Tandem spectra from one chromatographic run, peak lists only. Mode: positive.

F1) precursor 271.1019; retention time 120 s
High [above 30% of base peak]: 116.9665
Mid [10-30%]: 80.9459,144.9611,159.0130
Low [below 10%]: 55.9354,98.9561,115.9703,117.9663,130.9818,187.0080

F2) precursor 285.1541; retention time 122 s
High [above 30% of base peak]: 116.9665,156.9974
Mid [10-30%]: 80.9458,142.9818,197.0285
Low [below 10%]: 98.9560,115.9703,117.9663,157.9978,159.0132

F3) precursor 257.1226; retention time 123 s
High [above 30% of base peak]: 116.9665,130.9819
Mid [10-30%]: 80.9458,156.9975
Low [below 10%]: 129.9856,131.9534,131.9815,142.9817,171.0129,173.0287

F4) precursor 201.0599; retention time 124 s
High [above 30% of base peak]: 56.9433,72.9380,90.9484,116.9664
Mid [10-30%]: 55.9354,108.9587,130.9819
Low [below 10%]: 67.0552,80.9458,113.9641

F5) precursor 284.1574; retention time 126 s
High [above 30% of base peak]: 116.9665,156.9974
Mid [10-30%]: 80.9459,142.9818,197.0287
Low [below 10%]: 98.9562,114.9711,115.9704,156.0013,159.0130

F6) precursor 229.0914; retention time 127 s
High [above 30% of base peak]: 116.9665,130.9819
Mid [10-30%]: 80.9458,144.9974,159.0131,173.0287
Low [below 10%]: 115.9702,129.9857,131.9533,131.9816

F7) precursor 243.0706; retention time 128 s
High [above 30% of base peak]: 116.9665
Mid [10-30%]: 130.9819,156.9975,159.0131
Low [below 10%]: 80.9458,115.9703,117.9663,132.9593,173.0287,201.0599

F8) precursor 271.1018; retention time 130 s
High [above 30% of base peak]: 116.9665
Mid [10-30%]: 144.9611,159.0130
Low [below 10%]: 55.9355,80.9458,98.9562,115.9703,117.9663,145.9610,187.0078

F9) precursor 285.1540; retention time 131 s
High [above 30% of base peak]: 116.9665,156.9974
Mid [10-30%]: 80.9459,142.9818,197.0286
Low [below 10%]: 98.9562,115.9703,117.9662,157.9978,159.0130

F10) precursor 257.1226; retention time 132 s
High [above 30% of base peak]: 116.9665,130.9819
Mid [10-30%]: 80.9458
Low [below 10%]: 98.9561,129.9857,131.9533,131.9816,156.9974,171.0129,173.0286

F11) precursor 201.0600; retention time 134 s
High [above 30% of base peak]: 56.9433,72.9380,90.9484,116.9665,130.9819
Mid [10-30%]: 55.9354,80.9458,108.9587,113.9640
Low [below 10%]: 131.9534

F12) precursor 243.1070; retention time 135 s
High [above 30% of base peak]: 116.9665,159.0130
Mid [10-30%]: 130.9819,156.9976
Low [below 10%]: 80.9458,115.9703,117.9663,132.9595,173.0286,201.0600

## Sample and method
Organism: Desmonostoc muscorum
Mass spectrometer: Q Exactive Focus
Preparation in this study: SPE fractionation with n-hexane, ethyl acetate and methanol; analysed on a Q Exactive Focus.
Material: cyanobacterial biomass extract
Method: Q Exactive Focus
Strain: LEGE 12446
Study: Desmonostoc muscorum LEGE 12446
